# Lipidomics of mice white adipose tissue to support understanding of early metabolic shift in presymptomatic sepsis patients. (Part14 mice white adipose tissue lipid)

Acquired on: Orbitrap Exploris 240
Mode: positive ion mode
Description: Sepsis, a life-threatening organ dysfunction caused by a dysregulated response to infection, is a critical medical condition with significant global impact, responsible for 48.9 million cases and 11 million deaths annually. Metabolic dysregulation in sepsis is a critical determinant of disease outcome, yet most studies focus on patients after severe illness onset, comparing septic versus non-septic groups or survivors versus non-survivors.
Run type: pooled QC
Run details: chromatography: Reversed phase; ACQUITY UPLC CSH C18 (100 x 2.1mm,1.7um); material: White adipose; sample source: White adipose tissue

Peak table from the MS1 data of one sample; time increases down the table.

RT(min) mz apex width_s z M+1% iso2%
9.41 798.541 7.3e6 10 1 59 21
9.41 771.576 2.6e6 6 2 89 -
9.41 779.559 2.5e6 7 1 47 -
9.41 783.067 1.6e6 10 - - -
9.41 1152.366 1.5e6 6 - - -
9.41 813.551 1.1e6 10 - - -
9.41 851.558 9.6e5 10 - - -
9.41 1162.355 7.9e5 8 2 118 -
9.41 880.532 5.8e5 5 - - -
9.42 1104.170 7.6e6 11 1 105 -
9.42 682.542 3.2e6 10 - - -
9.42 757.621 2.3e6 8 - - -
9.42 984.239 1.3e6 14 - - -
9.42 763.236 8.6e5 13 - - -
9.42 818.640 8.6e5 15 - - -
9.42 1150.304 8.5e5 6 - - -
9.42 944.540 8.3e5 8 - - -
9.42 867.542 6.0e5 11 - - -
9.43 1159.348 1.2e6 8 1 103 -
9.43 785.578 1.1e6 7 - - -
9.43 1193.844 7.1e5 8 2 83 -
9.44 1107.169 5.2e6 10 1 62 28
9.44 780.062 2.3e6 9 2 50 -
9.44 1185.352 1.3e6 7 2 153 -
9.44 399.770 1.2e6 9 2 53 -
9.44 730.539 1.1e6 5 1 74 -
9.44 1224.330 9.4e5 5 2 81 -
9.44 987.545 9.0e5 10 - - -
9.44 819.635 7.7e5 12 - - -
9.44 817.070 6.5e5 6 - - -
9.44 917.552 6.0e5 11 - - -
9.45 1151.862 2.3e6 8 1 38 -
9.45 844.536 2.2e6 13 - - -
9.45 850.557 1.4e6 8 - - -
9.45 985.238 1.1e6 16 1 93 72
9.45 1187.354 9.3e5 7 - - -
9.45 912.528 8.1e5 14 - - -
9.46 833.672 1.5e6 12 1 59 -
9.46 863.326 1.4e6 8 - - -
9.46 919.558 1.2e6 12 1 82 -
9.46 760.443 1.1e6 8 - - -
9.47 683.544 1.5e6 11 - - -
9.47 449.435 8.0e5 12 - - -
9.47 814.053 6.8e5 12 - - -
9.47 783.638 6.6e5 8 - - -
9.48 1074.287 1.1e6 12 1 82 100
9.48 916.548 1.0e6 10 - - -
9.48 908.241 9.4e5 10 - - -
9.48 911.222 9.0e5 13 - - -
9.48 204.823 6.6e5 10 - - -
9.48 1064.213 5.8e5 10 - - -
9.49 742.196 4.7e6 8 1 69 34
9.49 864.266 3.9e6 9 - - -
9.49 299.062 3.2e6 8 1 20 22
9.49 819.358 2.4e6 9 - - -
9.49 203.086 2.0e6 13 - - -
9.49 845.292 1.3e6 6 - - -
9.49 909.230 1.2e6 8 - - -
9.49 285.010 5.9e5 11 - - -
9.51 954.282 4.8e6 10 1 90 -
9.51 866.268 3.3e6 8 1 47 27
9.51 359.029 1.9e6 8 1 38 -
9.51 821.379 1.2e6 3 - - -
9.51 841.208 1.2e6 7 1 68 -
9.51 429.089 1.1e6 8 - - -
9.51 832.292 9.8e5 6 1 56 -
9.51 204.573 8.9e5 10 - - -
9.51 415.037 7.9e5 8 - - -
9.51 205.072 6.3e5 9 - - -
9.52 741.195 5.7e6 8 - - -
9.52 891.211 5.2e6 12 1 85 75
9.52 860.329 4.7e6 8 1 86 62
9.52 801.161 4.2e6 10 1 60 51
9.52 819.178 3.9e6 8 1 72 49
9.52 743.194 3.3e6 9 1 48 -
9.52 819.199 3.1e6 8 1 74 33
9.52 819.381 3.0e6 10 - - -
9.52 355.070 2.7e6 8 1 23 -
9.52 968.295 2.6e6 9 - - -
9.52 628.494 1.7e6 9 - - -
9.52 970.294 1.7e6 9 - - -
9.52 948.178 1.5e6 7 - - -
9.52 840.210 1.3e6 8 - - -
9.52 556.530 1.2e6 9 1 44 -
9.52 819.151 1.0e6 5 - - -
9.52 912.224 9.6e5 12 - - -
9.52 703.468 8.8e5 10 - - -
9.52 687.497 8.3e5 14 - - -
9.52 803.255 8.2e5 9 1 81 -
9.52 504.108 7.5e5 5 - - -
9.52 901.184 7.0e5 8 - - -
9.52 281.051 6.6e5 8 - - -
9.52 933.257 6.5e5 6 - - -
9.52 297.082 5.8e5 21 - - -
9.53 982.311 6.5e6 9 1 84 73
9.53 874.342 5.3e6 8 1 84 62
9.53 865.267 2.9e6 10 - - -
9.53 859.306 1.3e6 8 - - -
9.53 503.107 1.0e6 8 - - -
9.53 649.422 1.0e6 4 - - -
9.53 445.120 1.0e6 11 - - -
9.53 489.428 7.9e5 5 - - -
9.53 950.179 7.5e5 5 - - -
9.53 1063.214 7.4e5 7 - - -
9.54 910.226 1.3e6 8 - - -
9.54 931.199 1.3e6 7 - - -
9.54 804.160 1.3e6 10 - - -
9.54 554.176 7.8e5 107 - - -
9.54 752.560 7.2e5 12 - - -
9.54 268.978 7.2e5 12 - - -
9.55 956.281 3.5e6 9 1 60 -
9.55 932.203 1.4e6 8 1 84 52
9.55 839.211 1.4e6 9 - - -
9.55 629.497 7.2e5 8 - - -
9.55 864.320 6.8e5 11 - - -
9.55 745.193 6.0e5 5 - - -
9.55 372.102 5.8e5 6 - - -
9.56 969.299 2.1e6 10 - - -
9.56 947.180 1.6e6 10 - - -
9.56 615.181 1.4e6 8 - - -
9.56 238.099 9.8e5 140 - - -
9.57 1000.268 5.4e6 9 1 88 85
9.57 1044.203 4.7e6 12 - - -
9.57 1048.202 1.7e6 11 - - -
9.57 971.297 1.0e6 10 - - -
9.57 876.183 7.1e5 7 - - -
9.58 1046.203 4.2e6 12 - - -
9.58 1029.172 1.6e6 20 - - -
9.58 949.180 1.2e6 9 - - -
9.58 958.278 1.1e6 9 - - -
9.58 1056.331 1.0e6 8 1 92 108
9.59 936.304 2.0e6 8 1 74 72
9.59 1004.257 1.6e6 16 1 56 -
9.59 1103.265 9.2e5 10 1 66 -
9.59 745.260 6.6e5 16 - - -
9.59 1028.297 6.6e5 5 1 87 -
9.60 1100.267 1.4e6 11 - - -
9.60 1049.200 8.8e5 12 - - -
9.60 875.183 6.2e5 8 - - -
9.62 1031.171 9.1e5 20 1 72 34
9.62 632.525 7.8e5 16 - - -
9.63 1028.173 1.7e6 20 - - -
9.63 658.540 5.7e5 12 - - -
9.64 520.509 7.8e6 9 1 36 8
9.64 611.609 2.9e6 9 1 44 -
9.64 768.554 1.3e6 10 1 64 -
9.65 603.439 1.4e6 9 1 55 -
9.65 726.542 1.3e6 12 1 49 -
9.65 1101.266 1.1e6 12 - - -
9.65 576.475 1.1e6 10 1 39 23
9.66 560.502 4.8e6 9 1 37 7
9.66 587.465 2.2e6 8 1 35 10
9.66 794.606 8.8e5 10 1 59 -
9.66 1124.977 5.8e5 7 1 85 40
9.67 790.560 2.3e6 12 1 52 -
9.69 813.610 4.7e6 9 1 16 -
9.69 952.300 6.8e5 19 - - -
9.69 954.298 6.4e5 6 - - -
9.70 832.582 5.3e6 8 1 56 18
9.70 808.583 2.8e6 10 1 52 -
9.70 1160.232 2.4e6 10 - - -
9.70 1133.202 1.9e6 9 1 84 -
9.70 1132.201 1.6e6 10 - - -
9.70 848.556 1.3e6 7 1 50 -
9.70 770.606 6.7e5 10 1 47 -
9.70 1165.228 6.4e5 12 1 49 -
9.71 1161.233 3.1e6 9 1 87 60
9.71 907.242 7.1e5 9 - - -
9.72 814.534 7.2e5 8 - - -
9.72 953.304 6.4e5 11 - - -
9.72 909.244 6.4e5 8 - - -
9.73 1164.229 1.2e6 10 - - -
9.73 1135.197 1.1e6 9 1 67 -
9.73 1146.214 8.7e5 7 1 89 92
9.73 824.556 7.2e5 8 - - -
9.74 929.268 1.4e6 9 - - -
9.78 1030.170 1.5e6 21 - - -
9.80 900.141 3.1e6 9 - - -
9.80 837.620 2.6e6 10 1 38 -
9.80 1196.218 8.8e5 8 1 63 35
9.81 877.160 4.3e6 12 1 77 79
9.81 920.203 2.3e6 10 - - -
9.81 941.233 1.2e6 10 1 54 -
9.81 862.252 9.5e5 10 1 87 64
9.81 896.300 7.6e5 6 - - -
9.82 915.116 7.2e6 9 1 85 82
9.82 901.134 2.9e6 10 1 68 47
9.82 895.071 1.0e6 9 1 88 -
9.82 895.094 8.7e5 8 1 87 -
9.82 909.202 8.0e5 10 - - -
9.82 910.207 7.6e5 13 - - -
9.82 1166.134 6.0e5 8 - - -
9.82 1085.236 5.7e5 10 - - -
9.83 1195.218 7.7e5 10 - - -
9.84 836.616 4.3e6 11 - - -
9.84 899.139 3.3e6 9 - - -
9.84 954.245 2.2e6 10 1 49 20
9.84 921.204 1.6e6 10 - - -
9.85 940.232 2.7e6 10 - - -
9.85 908.197 7.5e5 10 - - -
9.86 1194.220 6.9e5 9 - - -
9.86 854.249 6.3e5 20 1 41 -
9.89 852.250 2.3e6 59 - - -
9.89 1087.251 1.0e6 10 1 97 -
9.89 700.527 6.4e5 13 - - -
9.89 819.212 6.3e5 10 - - -
9.90 1072.233 2.1e6 11 1 93 89
9.90 610.541 7.1e5 9 1 42 -
9.90 594.244 5.9e5 10 - - -
9.91 815.214 3.4e6 9 1 75 67
9.92 587.465 3.6e6 9 1 40 -
9.92 1100.266 2.5e6 10 1 94 87
9.92 1086.246 1.0e6 12 - - -
9.93 603.439 2.2e6 10 1 39 15
9.93 584.516 5.9e5 10 - - -
9.96 938.304 8.3e5 14 1 59 32
9.99 936.305 1.1e6 13 - - -
10.01 750.543 1.2e6 12 1 60 -
10.02 1058.311 2.8e6 10 1 88 91
10.02 1031.279 2.2e6 12 1 96 59
10.02 937.306 1.0e6 14 - - -
10.02 1046.291 8.9e5 10 1 70 35
10.03 1002.247 5.0e6 10 1 90 84
10.03 760.238 3.7e6 11 - - -
10.03 1062.308 8.1e5 9 - - -
10.03 878.242 5.7e5 12 1 84 70
10.04 761.239 2.9e6 12 - - -
10.04 762.236 2.3e6 11 1 46 23
10.05 1030.280 2.9e6 14 - - -
10.05 954.283 5.9e5 8 - - -
10.06 748.587 1.3e6 10 1 42 14
10.07 1044.291 2.0e6 16 1 62 -
10.07 768.555 7.6e5 9 1 41 -
10.08 794.606 2.2e6 9 1 45 -
10.08 786.676 1.8e6 10 1 51 -
10.08 726.542 1.2e6 15 1 57 -
10.08 859.691 8.0e5 10 - - -
10.08 564.535 7.6e5 7 1 33 -
10.08 1010.162 7.2e5 12 - - -
10.08 786.451 6.1e5 11 - - -
10.08 412.778 6.1e5 10 2 56 -
10.10 824.557 3.0e6 8 1 44 21
10.10 876.570 6.6e5 10 1 45 -
10.11 968.212 1.7e6 10 1 87 60
10.11 1011.251 1.3e6 9 - - -
10.11 870.552 1.2e6 11 1 58 21
10.11 1010.250 1.2e6 8 - - -
10.11 1075.295 6.0e5 12 1 99 52
10.11 998.249 5.9e5 8 1 94 -
10.11 845.653 5.9e5 8 - - -
10.13 1005.166 4.6e6 10 1 94 89
10.13 844.652 6.7e5 8 - - -
10.14 991.184 2.0e6 10 1 63 46
10.14 990.189 1.6e6 10 - - -
10.14 805.574 6.0e5 8 2 114 -
10.15 1040.300 4.5e6 12 1 98 88
10.15 967.210 1.9e6 12 - - -
10.15 688.527 1.2e6 11 1 50 -
10.15 1000.257 9.0e5 9 1 63 -
10.15 971.204 6.2e5 12 - - -
10.16 1026.283 4.6e6 11 1 92 86
10.16 989.183 1.2e6 8 - - -
10.20 224.128 1.0e6 55 - - -
10.21 663.496 2.8e6 8 1 49 11
10.21 679.471 1.7e6 9 - - -
10.22 686.572 7.1e5 7 - - -
10.22 740.519 7.0e5 9 - - -
10.23 658.541 6.4e6 9 1 45 11
10.23 1203.972 4.5e6 7 1 85 38
10.23 573.488 2.6e6 9 1 47 9
10.23 591.499 2.0e6 9 1 50 13
10.23 337.274 1.4e6 8 1 25 -
10.24 1103.265 7.0e6 9 - - -
10.24 650.572 4.0e6 7 1 42 9
10.24 637.560 3.1e6 7 - - -
10.24 1086.250 2.6e6 9 - - -
10.24 1051.205 1.3e6 9 1 32 -
10.24 311.258 1.2e6 8 1 29 -
10.24 1106.261 9.0e5 10 - - -
10.24 1067.133 6.3e5 9 1 67 -
10.24 664.587 5.8e5 7 1 57 -
10.28 728.230 4.6e6 9 1 64 49
10.28 1104.264 3.9e6 9 1 54 -
10.28 638.563 7.4e5 7 - - -
10.29 636.556 7.4e6 8 - - -
10.29 1072.234 6.9e6 8 1 93 102
10.29 1087.251 2.0e6 10 1 106 73
10.29 1070.219 9.9e5 7 1 106 -
10.29 634.540 8.3e5 9 - - -
10.32 802.284 2.9e6 8 1 79 71
10.32 954.282 1.2e6 8 1 86 -
10.32 1133.201 1.2e6 7 1 90 -
10.32 969.298 7.6e5 7 - - -
10.32 968.302 5.7e5 7 - - -
10.33 675.446 9.2e5 11 - - -
10.33 659.465 8.9e5 5 - - -
10.33 774.160 6.5e5 5 - - -
10.34 779.250 4.9e6 9 1 37 14
10.34 760.237 2.1e6 9 1 76 57
10.34 984.312 1.8e6 9 - - -
10.34 880.261 1.0e6 5 - - -
10.34 655.512 9.8e5 7 - - -
10.34 893.211 7.5e5 5 - - -
10.34 609.449 6.8e5 5 - - -
10.34 803.160 5.7e5 5 - - -
10.35 1160.232 3.6e6 8 - - -
10.35 856.150 3.1e6 12 - - -
10.35 604.494 1.3e6 8 - - -
10.35 816.299 9.0e5 5 - - -
10.37 1106.170 5.9e6 9 1 60 37
10.37 876.266 3.9e6 10 - - -
10.37 1163.231 3.0e6 10 1 58 -
10.37 745.261 1.9e6 10 1 76 -
10.37 1132.201 1.2e6 8 - - -
10.37 360.363 6.2e5 135 - - -
10.38 877.268 4.0e6 8 1 71 42
10.38 654.509 2.6e6 8 - - -
10.38 822.191 1.4e6 7 - - -
10.39 1104.170 5.1e6 9 1 97 -
10.39 840.217 4.6e6 9 - - -
10.39 857.148 3.6e6 8 1 48 -
10.39 982.313 2.8e6 10 1 91 -
10.39 890.283 2.7e6 6 1 59 69
10.39 860.236 2.3e6 8 - - -
10.39 929.250 1.5e6 9 - - -
10.39 388.394 1.3e6 141 - - -
10.39 805.284 1.3e6 8 - - -
10.39 1109.170 1.1e6 6 - - -
10.40 1161.233 3.8e6 9 1 101 -
10.40 718.575 2.6e6 11 - - -
10.40 840.172 1.1e6 5 - - -
10.41 744.260 3.1e6 10 - - -
10.42 774.601 5.0e6 15 - - -
10.42 855.149 4.3e6 8 - - -
10.42 861.236 1.6e6 10 - - -
10.42 841.217 1.6e6 10 - - -
10.42 249.818 1.5e6 5 - - -
10.42 841.171 1.4e6 7 - - -
10.43 225.043 2.5e6 10 - - -
10.43 300.062 1.9e6 9 - - -
10.43 281.051 1.7e6 10 - - -
10.43 703.214 9.7e5 5 - - -
10.44 998.182 7.8e6 12 - - -
10.44 203.086 7.3e6 8 - - -
10.44 1023.215 3.5e6 11 - - -
10.44 308.026 2.8e6 5 - - -
10.44 1002.176 2.8e6 12 - - -
10.44 999.077 2.3e6 5 1 92 -
10.44 839.172 1.7e6 9 - - -
10.44 227.450 1.6e6 13 - - -
10.44 341.018 1.5e6 12 - - -
10.44 685.561 1.2e6 5 - - -
10.44 249.947 1.2e6 4 - - -
10.45 1060.349 4.2e6 12 - - -
10.45 1007.285 2.9e6 10 - - -
10.45 1012.304 2.5e6 12 - - -
10.45 357.067 2.0e6 10 - - -
10.45 1050.301 1.9e6 9 - - -
10.45 503.107 1.6e6 10 - - -
10.46 268.978 5.1e6 12 - - -
10.46 1000.463 3.9e6 12 - - -
10.46 344.976 1.5e6 6 - - -
10.46 250.325 1.4e6 12 - - -
10.46 250.318 1.2e6 11 - - -
10.47 285.010 5.5e6 9 - - -
10.47 1001.178 5.0e6 12 - - -
10.47 356.070 4.2e6 9 - - -
10.47 371.101 3.3e6 11 - - -
10.47 249.577 2.6e6 12 - - -
10.47 445.120 2.5e6 12 - - -
10.47 361.026 2.0e6 12 - - -
10.47 249.568 1.8e6 12 - - -
10.47 227.022 1.8e6 12 - - -
10.47 223.064 1.4e6 13 - - -
10.47 324.987 1.2e6 6 - - -
10.47 610.532 1.1e6 5 - - -
10.48 744.554 6.7e6 9 - - -
10.48 999.114 4.3e6 12 1 97 -
10.48 429.089 3.7e6 10 1 45 34
10.48 1032.317 2.8e6 10 - - -
10.48 1024.304 2.6e6 8 - - -
10.48 775.604 2.4e6 14 - - -
10.48 249.827 2.1e6 11 - - -
10.48 415.037 2.0e6 10 - - -
10.48 301.058 1.6e6 6 - - -
10.48 771.563 1.2e6 10 - - -
10.49 999.465 4.4e6 12 - - -
10.49 790.536 2.2e6 9 - - -
10.49 983.265 2.2e6 8 - - -
10.49 1051.300 1.9e6 8 - - -
10.49 250.076 1.9e6 12 - - -
10.49 1007.232 1.8e6 6 - - -
10.49 372.102 1.6e6 8 - - -
10.51 1013.304 3.4e6 12 1 66 -
10.51 203.081 3.3e6 10 - - -
10.51 1001.462 2.3e6 8 - - -
10.52 1039.315 5.7e6 12 - - -
10.52 1025.301 4.3e6 13 - - -
10.52 360.029 2.9e6 12 - - -
10.52 1049.302 1.6e6 11 - - -
